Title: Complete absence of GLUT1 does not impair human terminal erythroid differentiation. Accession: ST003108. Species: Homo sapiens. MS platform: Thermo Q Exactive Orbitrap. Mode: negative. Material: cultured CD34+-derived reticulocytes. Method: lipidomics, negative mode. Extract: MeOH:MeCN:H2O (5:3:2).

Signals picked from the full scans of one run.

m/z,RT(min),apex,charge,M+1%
327.2540,3.22,3.7e4,-,-
207.1384,3.22,3.6e4,-,-
848.4862,3.23,1.8e5,-,-
908.4993,3.23,1.5e5,-,-
868.4858,3.23,1.3e5,-,-
892.5177,3.23,1.3e5,1,72
734.4781,3.23,1.2e5,-,-
900.4444,3.23,7.2e4,-,-
371.0656,3.23,6.6e4,-,-
1025.1629,3.23,5.6e4,-,-
611.5369,3.23,5.6e4,-,-
849.5473,3.23,5.4e4,-,-
614.5111,3.23,4.9e4,-,-
144.0654,3.23,3.9e4,-,-
152.0705,3.23,3.3e4,-,-
697.4811,3.25,1.4e5,1,49
953.4840,3.25,1.2e5,-,-
1205.7508,3.25,8.2e4,-,-
425.1850,3.25,6.4e4,-,-
680.4673,3.25,5.9e4,-,-
791.5173,3.25,5.7e4,-,-
226.9941,3.25,4.5e4,-,-
537.3828,3.25,4.2e4,-,-
616.3603,3.25,3.3e4,-,-
579.5357,3.26,1.2e5,-,-
800.5460,3.26,8.7e4,-,-
896.5622,3.26,8.6e4,-,-
239.0953,3.26,4.8e4,-,-
511.3591,3.26,4.4e4,-,-
819.5387,3.27,1.8e5,-,-
706.4815,3.27,1.2e5,-,-
220.1462,3.27,5.7e4,-,-
673.4819,3.29,1.4e5,-,-
157.0970,3.29,7.3e4,-,-
243.1234,3.29,4.7e4,-,-
299.1502,3.29,4.4e4,-,-
365.1637,3.31,1.4e5,-,-
215.0919,3.31,1.0e5,-,-
699.4962,3.31,8.9e4,-,-
625.3985,3.31,7.7e4,-,-
221.1541,3.31,6.8e4,-,-
307.1941,3.31,5.1e4,-,-
168.1020,3.31,4.6e4,-,-
357.1922,3.31,4.0e4,-,-
1206.7535,3.32,1.1e5,-,-
940.5365,3.32,1.0e5,-,-
467.4099,3.32,1.0e5,-,-
245.1027,3.32,9.4e4,-,-
165.0181,3.32,8.0e4,-,-
208.9497,3.32,7.6e4,-,-
381.3372,3.32,7.3e4,-,-
465.4309,3.32,6.8e4,-,-
217.0387,3.32,6.7e4,-,-
423.3844,3.32,6.3e4,-,-
539.3252,3.32,6.3e4,-,-
257.1393,3.32,6.3e4,-,-
241.1081,3.32,6.0e4,-,-
243.1599,3.32,5.5e4,-,-
315.1450,3.32,5.1e4,-,-
257.1031,3.32,4.8e4,-,-
166.0863,3.34,1.7e5,-,-
279.2326,3.34,1.6e5,-,-
994.5358,3.34,1.5e5,-,-
170.1176,3.34,1.3e5,-,-
449.2942,3.34,9.5e4,-,-
154.0862,3.34,8.5e4,-,-
743.1397,3.34,7.7e4,-,-
195.1130,3.34,7.3e4,-,-
241.1441,3.34,3.9e4,-,-
948.5918,3.36,1.0e5,-,-
269.1506,3.36,9.2e4,-,-
965.1960,3.36,9.1e4,1,84
167.0366,3.36,7.6e4,-,-
182.0812,3.36,5.9e4,-,-
171.0652,3.36,4.3e4,-,-
621.5822,3.38,1.2e5,-,-
255.1962,3.38,1.2e5,-,-
288.9952,3.38,8.3e4,-,-
763.7188,3.38,4.8e4,-,-
250.1445,3.40,1.9e5,-,-
754.5342,3.40,1.5e5,-,-
303.2327,3.40,1.4e5,-,-
423.4206,3.40,9.4e4,-,-
226.1442,3.40,5.9e4,-,-
1473.0612,3.42,1.7e5,-,-
166.0392,3.42,9.9e4,-,-
299.0439,3.42,7.4e4,-,-
329.1605,3.42,7.3e4,-,-
339.2902,3.42,6.5e4,-,-
605.4456,3.44,1.2e5,-,-
814.5961,3.44,9.6e4,-,-
810.5651,3.44,8.1e4,-,-
312.0054,3.44,7.5e4,-,-
495.4416,3.44,5.9e4,-,-
359.1714,3.44,5.1e4,-,-
691.5198,3.44,4.2e4,-,-
703.5981,3.45,8.3e4,-,-
273.1347,3.45,7.5e4,-,-
1026.1639,3.45,6.6e4,-,-
199.0971,3.45,4.8e4,-,-
